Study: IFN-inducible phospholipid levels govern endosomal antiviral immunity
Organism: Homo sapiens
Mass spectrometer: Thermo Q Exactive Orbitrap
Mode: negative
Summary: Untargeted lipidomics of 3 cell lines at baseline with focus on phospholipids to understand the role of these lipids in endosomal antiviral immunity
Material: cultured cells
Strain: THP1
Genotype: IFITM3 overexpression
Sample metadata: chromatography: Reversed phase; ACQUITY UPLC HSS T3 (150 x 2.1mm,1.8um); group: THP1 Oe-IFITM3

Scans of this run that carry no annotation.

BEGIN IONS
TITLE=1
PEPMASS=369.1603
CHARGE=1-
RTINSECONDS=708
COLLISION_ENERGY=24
61.9869 100
92.0755 57
95.0603 27
212.9802 25
270.0823 27
301.0207 25
311.1700 58
END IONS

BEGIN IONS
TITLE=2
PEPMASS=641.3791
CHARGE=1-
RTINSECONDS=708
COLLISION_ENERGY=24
61.9869 72
92.0746 64
200.0542 27
240.2273 39
463.2753 100
505.3223 91
506.3286 42
595.3681 59
609.6882 38
END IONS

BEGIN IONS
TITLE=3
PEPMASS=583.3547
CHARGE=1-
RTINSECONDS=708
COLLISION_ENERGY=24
116.9976 16
146.9657 17
213.0505 16
221.7587 16
369.2228 17
391.2343 100
392.2390 45
471.6716 21
505.3168 20
523.3356 30
END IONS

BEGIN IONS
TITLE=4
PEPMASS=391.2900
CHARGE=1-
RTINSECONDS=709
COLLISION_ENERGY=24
59.0125 100
92.0752 4
END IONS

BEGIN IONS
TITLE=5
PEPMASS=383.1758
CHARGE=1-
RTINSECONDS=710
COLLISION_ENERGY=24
59.0125 100
61.9871 20
92.0740 37
114.1363 12
136.9545 12
223.8302 15
297.1548 23
305.7233 16
323.1540 35
325.1823 16
END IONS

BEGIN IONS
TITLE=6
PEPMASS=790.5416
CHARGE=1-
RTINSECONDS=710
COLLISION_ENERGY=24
61.9869 100
91.0095 22
112.9840 29
119.0156 21
343.2299 49
492.5577 31
708.5679 30
END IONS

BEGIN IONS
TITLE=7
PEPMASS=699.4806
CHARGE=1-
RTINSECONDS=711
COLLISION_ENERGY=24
61.9870 100
92.0737 10
353.1970 6
468.8755 5
505.3221 8
506.3217 10
699.4825 62
END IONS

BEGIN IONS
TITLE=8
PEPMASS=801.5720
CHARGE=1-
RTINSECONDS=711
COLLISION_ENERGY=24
61.9870 46
83.0238 12
92.0742 23
127.0000 27
155.8474 12
190.9147 12
236.9440 12
277.2180 24
283.2649 42
301.2171 14
307.2648 100
308.2674 19
341.3783 12
343.3811 13
625.0918 13
629.7079 13
745.0953 12
801.5608 29
END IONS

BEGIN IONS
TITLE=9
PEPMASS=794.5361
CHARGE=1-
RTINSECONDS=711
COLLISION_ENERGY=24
61.9870 35
70.9443 11
222.1235 14
257.2272 16
271.2286 18
301.2173 100
327.2387 18
734.5073 27
END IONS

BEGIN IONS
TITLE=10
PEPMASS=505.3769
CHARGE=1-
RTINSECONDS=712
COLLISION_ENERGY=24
59.0125 100
60.0157 3
445.3529 7
446.3549 3
459.3267 9
460.3313 4
END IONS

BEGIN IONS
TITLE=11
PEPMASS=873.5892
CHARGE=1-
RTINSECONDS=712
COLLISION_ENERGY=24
61.9869 26
83.0238 8
91.1009 6
92.0735 14
97.0684 10
117.1428 7
164.1953 7
233.8720 7
241.0127 37
277.8130 7
283.2673 8
305.2489 67
306.2523 13
321.2443 10
405.2792 52
563.2966 7
567.3300 14
873.5884 100
END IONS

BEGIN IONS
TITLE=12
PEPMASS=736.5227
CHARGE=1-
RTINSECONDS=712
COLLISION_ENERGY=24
59.0124 11
61.9870 100
92.0720 13
168.0428 7
199.1706 11
227.2017 83
228.2043 9
253.2174 9
255.2333 13
275.2016 17
277.2177 46
279.2340 27
281.2487 12
303.2326 12
433.1383 6
492.5426 6
660.5182 17
662.4754 12
END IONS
